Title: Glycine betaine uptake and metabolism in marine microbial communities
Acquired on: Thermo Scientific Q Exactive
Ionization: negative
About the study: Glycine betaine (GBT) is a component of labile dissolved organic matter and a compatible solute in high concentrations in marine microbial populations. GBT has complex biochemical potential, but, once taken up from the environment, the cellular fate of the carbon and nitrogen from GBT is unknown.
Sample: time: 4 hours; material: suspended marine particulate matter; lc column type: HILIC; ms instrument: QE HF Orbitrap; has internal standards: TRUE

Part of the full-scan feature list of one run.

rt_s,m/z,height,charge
68,96.0080,2.4e5,-
68,174.0778,1.4e5,-
68,128.0343,1.2e5,-
68,239.1060,1.2e5,-
68,225.0893,9.7e4,-
69,148.0508,3.8e5,-
69,110.0349,3.5e5,-
69,177.0775,2.5e5,-
69,96.0556,2.0e5,-
69,134.0714,2.0e5,-
71,146.9651,1.2e5,-
73,60.8695,6.6e5,-
74,157.0513,5.8e5,-
74,198.0783,3.1e5,-
74,175.0619,2.5e5,-
74,149.0460,2.1e5,-
74,102.0549,1.1e5,-
74,137.0347,1.1e5,-
75,88.0028,1.4e5,-
76,61.0270,3.4e5,-
76,90.9702,9.3e4,-
77,92.0242,5.8e5,-
77,144.0558,2.4e5,-
77,135.0667,2.3e5,-
78,68.0130,3.9e5,-
78,82.0287,3.8e5,-
78,154.0866,1.5e5,-
78,143.9147,8.8e4,-
79,227.9982,2.1e5,-
82,72.9920,1.1e5,-
83,227.9935,2.1e5,-
83,136.8908,1.2e5,-
85,294.9040,1.7e5,-
86,92.0242,6.3e5,-
87,171.0668,6.7e5,-
87,159.0669,6.5e5,-
87,145.0511,6.4e5,-
87,133.0510,6.3e5,-
87,105.0447,5.7e5,-
87,118.0400,5.5e5,-
87,157.0512,5.2e5,-
87,163.0617,5.1e5,-
87,148.0508,4.2e5,-
87,134.0351,3.4e5,-
87,172.0622,3.0e5,-
87,144.0558,2.7e5,-
87,80.9157,1.2e5,-
88,76.9688,1.5e5,-
88,88.0029,1.4e5,-
88,96.9687,1.0e5,-
89,146.0238,9.6e4,-
89,143.9148,9.1e4,-
90,60.9567,3.4e5,-
90,87.0076,1.8e5,-
90,89.0233,1.5e5,-
90,227.2015,1.3e5,-
91,281.2487,1.3e5,-
91,141.0004,1.1e5,-
92,60.9474,4.5e5,-
92,61.0359,3.3e5,-
92,115.0025,1.2e5,-
93,122.9665,1.8e5,-
94,81.0446,5.1e5,-
94,123.0554,4.3e5,-
94,154.0865,1.4e5,-
98,60.8695,5.2e5,-
98,227.9883,2.4e5,-
98,146.9651,1.9e5,-
100,188.9389,2.3e5,-
101,102.0549,1.1e5,-
102,317.1398,2.6e5,-
102,154.0866,1.7e5,-
102,311.1692,1.5e5,-
102,117.0184,1.3e5,-
103,122.0349,6.7e5,-
103,172.0622,6.4e5,-
103,123.0554,6.3e5,-
103,177.0776,6.3e5,-
103,189.0775,6.1e5,-
103,173.0826,6.0e5,-
103,144.0559,5.6e5,-
103,162.0666,5.5e5,-
103,90.0086,5.4e5,-
103,198.0781,5.2e5,-
103,210.0783,5.2e5,-
103,161.0825,4.9e5,-
103,110.0349,4.9e5,-
103,96.0556,4.7e5,-
103,149.0460,4.5e5,-
103,162.0777,4.5e5,-
103,146.0715,4.1e5,-
103,185.0828,3.7e5,-
103,174.0779,3.7e5,-
103,124.0507,3.6e5,-
103,138.0664,3.4e5,-
103,184.0622,3.3e5,-
103,135.0667,3.0e5,-
103,225.0892,2.9e5,-
103,200.0936,2.9e5,-
103,190.0730,2.8e5,-
103,134.0714,2.8e5,-
103,108.0556,2.7e5,-
103,173.0462,2.7e5,-
103,188.0935,1.9e5,-
103,174.0666,1.7e5,-
103,161.0461,1.6e5,-
103,137.0347,1.5e5,-
103,111.0189,1.3e5,-
104,157.0150,6.9e5,-
104,68.0130,6.1e5,-
104,60.8695,5.6e5,-
104,66.0086,5.1e5,-
104,111.0553,4.1e5,-
104,93.0082,3.2e5,-
104,96.0080,1.7e5,-
104,239.1400,1.4e5,-
105,82.0287,5.0e5,-
105,115.0390,1.5e5,-
106,244.8749,1.1e5,-
107,60.8695,6.2e5,-
107,168.9887,2.2e5,-
107,141.0005,1.5e5,-
107,157.0115,1.2e5,-
108,227.9833,2.0e5,-
108,61.0176,1.8e5,-
109,336.3276,1.3e5,-
109,90.9702,9.4e4,-
110,210.0592,3.2e5,-
110,165.0773,1.1e5,-
111,88.0028,1.0e5,-
111,283.6374,1.0e5,-
113,118.9915,3.4e5,-
113,60.9788,2.9e5,-
113,229.1442,1.9e5,-
113,247.1703,1.7e5,-
114,171.0669,6.5e5,-
114,131.0354,5.8e5,-
114,165.9784,5.3e5,-
114,213.0885,2.9e5,-
114,187.0621,1.8e5,-
114,160.0508,1.7e5,-
114,146.0352,1.5e5,-
114,184.0623,1.5e5,-
114,161.0460,1.4e5,-
114,227.2016,1.2e5,-
115,247.9315,1.3e5,-
116,108.0192,2.2e5,-
116,116.0244,1.7e5,-
116,111.0189,1.0e5,-
117,199.1699,5.5e5,-
117,86.0236,4.9e5,-
117,136.0507,4.9e5,-
117,99.0189,3.5e5,-
117,65.9972,3.4e5,-
117,114.0186,1.9e5,-
117,97.0396,1.8e5,-
117,201.1491,1.5e5,-
117,141.0005,1.4e5,-
117,125.0346,1.3e5,-
118,117.0183,1.4e5,-
118,87.0076,1.3e5,-
120,185.1542,2.7e5,-
120,187.1334,2.5e5,-
120,227.9788,2.2e5,-
121,253.1448,3.1e5,-
121,92.0495,1.9e5,-
121,229.9409,1.2e5,-
122,173.1177,6.3e5,-
122,92.0243,6.1e5,-
122,122.0349,3.3e5,-
122,213.0739,2.7e5,-
122,149.0460,2.3e5,-
122,107.0371,1.5e5,-
123,191.9871,1.4e5,-
124,239.1403,1.7e5,-
125,60.8696,6.7e5,-
125,61.0174,3.4e5,-
126,60.9668,6.4e5,-
126,61.0167,6.1e5,-
127,60.9824,6.0e5,-
127,227.9753,2.2e5,-
128,177.0915,2.3e5,-
128,294.9039,1.0e5,-
130,159.1019,2.7e5,-
131,60.9567,3.2e5,-
131,61.0053,2.3e5,-
132,112.9845,3.8e5,-
132,227.2015,1.4e5,-
133,61.0269,2.8e5,-
133,201.1129,1.2e5,-
134,60.8696,6.9e5,-
134,63.9995,1.4e5,-
134,185.0273,8.8e4,-
135,117.0183,1.3e5,-
135,185.1178,1.2e5,-
136,187.1333,1.2e5,-
137,123.0554,3.2e5,-
137,68.0130,2.2e5,-
137,124.0506,2.0e5,-
137,138.0664,1.8e5,-
137,155.0706,9.7e4,-
138,120.0557,6.0e5,-
138,136.0507,3.4e5,-
138,97.0396,1.2e5,-
139,61.9985,1.9e5,-
139,157.0116,1.1e5,-
140,311.1691,1.5e5,-
141,145.0861,3.3e5,-
141,199.0067,2.5e5,-
141,137.9396,1.4e5,-
141,141.0005,1.2e5,-
142,165.9631,2.5e5,-
142,227.9684,2.2e5,-
143,121.0509,6.7e5,-
143,186.0780,3.7e5,-
143,180.0331,2.0e5,-
143,175.0970,1.4e5,-
144,61.0049,2.1e5,-
144,118.9259,1.4e5,-
145,201.1493,2.2e5,-
145,129.0547,2.0e5,-
145,102.0549,1.2e5,-
146,173.1177,2.3e5,-
146,179.0344,2.3e5,-
146,171.0115,2.1e5,-
147,325.1862,2.4e5,-
147,136.8909,8.5e4,-
148,171.1020,5.0e5,-
148,138.0188,2.3e5,-
148,61.9985,2.3e5,-
148,245.1395,1.5e5,-
149,193.0502,2.5e5,-
149,242.1761,2.3e5,-
149,188.9389,1.6e5,-
149,123.9011,1.6e5,-
149,114.0186,1.3e5,-
150,61.0269,3.5e5,-
150,227.9724,1.5e5,-
151,281.1609,1.9e5,-
151,149.0600,1.9e5,-
153,199.0972,1.4e5,-
154,154.0866,2.2e5,-
154,237.1345,1.5e5,-
155,169.0081,2.8e5,-
155,311.1692,1.5e5,-
155,239.1401,1.2e5,-
156,178.0538,6.5e5,-
156,183.1021,1.9e5,-
157,60.9668,6.4e5,-
157,187.1335,3.3e5,-
158,170.0815,1.9e5,-
159,133.0510,6.3e5,-
159,159.0667,5.8e5,-
159,186.0779,5.4e5,-
159,147.0667,5.1e5,-
159,157.0511,4.8e5,-
159,82.0286,4.8e5,-
159,150.0665,4.6e5,-
159,136.0506,4.5e5,-
159,124.0506,4.0e5,-
159,111.0553,4.0e5,-
159,95.0240,3.4e5,-
159,175.0620,3.2e5,-
159,138.0663,3.1e5,-
159,110.0348,3.0e5,-
159,144.0559,3.0e5,-
159,134.0715,2.6e5,-
159,108.0556,2.2e5,-
159,190.0729,1.7e5,-
159,97.0396,1.6e5,-
159,92.0495,1.4e5,-
160,146.0238,1.5e5,-
160,102.0549,1.3e5,-
160,135.0443,3.4e5,-
160,93.0178,2.3e5,-
161,74.9895,4.4e5,-
161,157.0862,3.4e5,-
161,92.0205,3.1e5,-
161,451.3296,3.0e5,-
161,173.0821,2.9e5,-
161,93.0002,2.4e5,-
161,114.0185,2.2e5,-
161,107.0240,2.2e5,-
161,189.1129,1.3e5,-
161,137.0348,1.3e5,-
162,159.1019,6.5e5,-
162,143.0705,4.6e5,-
162,187.0972,1.5e5,-
163,96.9589,4.5e5,-
164,105.0447,6.7e5,-
164,171.0668,5.5e5,-
164,118.0401,5.4e5,-
164,130.0401,5.3e5,-
164,172.0622,2.6e5,-
164,198.0781,2.6e5,-
164,227.9646,2.1e5,-
164,96.0556,1.9e5,-
164,183.0668,1.6e5,-
165,131.0354,5.8e5,-
165,120.0557,5.6e5,-
165,61.0167,4.8e5,-
165,146.0715,2.4e5,-
165,214.0807,2.4e5,-
165,96.0080,1.6e5,-
165,225.0893,1.3e5,-
165,239.1400,1.2e5,-
166,74.9927,2.1e5,-
166,88.0028,1.3e5,-
167,141.0005,1.6e5,-
167,97.0396,1.2e5,-
168,134.8937,6.0e5,-
168,60.9667,6.0e5,-
168,99.9247,5.2e5,-
168,136.0507,5.2e5,-
168,163.0618,5.1e5,-
168,134.0350,5.0e5,-
168,122.0350,4.5e5,-
168,148.0507,4.3e5,-
168,61.0173,3.6e5,-
168,189.0776,3.6e5,-
168,177.0774,3.1e5,-
168,162.0666,2.6e5,-
168,87.0189,1.7e5,-
169,89.0232,1.3e5,-
169,311.1694,1.1e5,-
170,61.0270,3.3e5,-
170,60.9793,2.4e5,-
170,227.9600,2.4e5,-
172,182.0123,1.2e5,-
173,180.9575,1.8e5,-
173,246.9300,1.7e5,-
173,90.9702,1.6e5,-
173,143.9147,1.3e5,-
174,137.9396,1.4e5,-
175,123.9011,2.1e5,-
175,147.0667,2.1e5,-
175,118.9258,1.1e5,-
176,117.0183,1.6e5,-
177,339.9046,4.5e5,-
179,114.9352,6.4e5,-
179,294.9041,9.2e4,-
180,60.9786,2.6e5,-
180,129.0912,1.3e5,-
181,213.0738,2.0e5,-
182,111.0553,2.5e5,-
183,61.0169,3.2e5,-
183,146.9651,1.3e5,-
183,163.0617,2.9e5,-
183,90.9703,1.6e5,-
183,87.0077,1.1e5,-
183,167.0569,9.0e4,-
187,63.9995,1.5e5,-
189,120.0557,4.2e5,-
189,134.0351,3.2e5,-
189,110.0349,2.2e5,-
189,122.0349,2.2e5,-
189,186.0781,1.9e5,-
189,124.0506,1.4e5,-
189,227.2016,1.1e5,-
190,105.0447,3.8e5,-
190,130.0401,3.6e5,-
190,148.0508,3.4e5,-
190,118.0400,2.5e5,-
190,171.0669,2.5e5,-
190,157.0512,2.0e5,-
190,189.0775,1.7e5,-
190,60.9733,1.6e5,-
191,177.0775,1.9e5,-
191,146.0715,1.4e5,-
193,137.9396,1.4e5,-
194,133.9908,2.3e5,-
195,72.0079,1.9e5,-
195,129.0911,1.5e5,-
197,117.0183,1.2e5,-
197,97.0396,1.1e5,-
197,246.9299,1.1e5,-
198,92.0495,1.8e5,-
198,180.9575,1.1e5,-
198,146.0238,8.4e4,-
199,100.0029,1.2e5,-
199,115.0390,1.6e5,-
199,294.9037,1.3e5,-
199,157.0116,1.1e5,-
200,61.0359,3.6e5,-
200,311.1694,1.3e5,-
200,141.0007,9.8e4,-
201,61.0027,5.8e5,-
201,61.9984,2.1e5,-
202,188.9389,2.0e5,-
202,133.0510,1.6e5,-
202,227.2016,1.0e5,-
203,213.0735,1.6e5,-
204,111.0553,2.1e5,-
204,125.0347,1.7e5,-
204,96.0080,1.2e5,-
205,61.0174,2.7e5,-
205,68.0130,2.2e5,-
205,227.9563,2.2e5,-
207,76.9688,1.6e5,-
209,138.0664,1.8e5,-
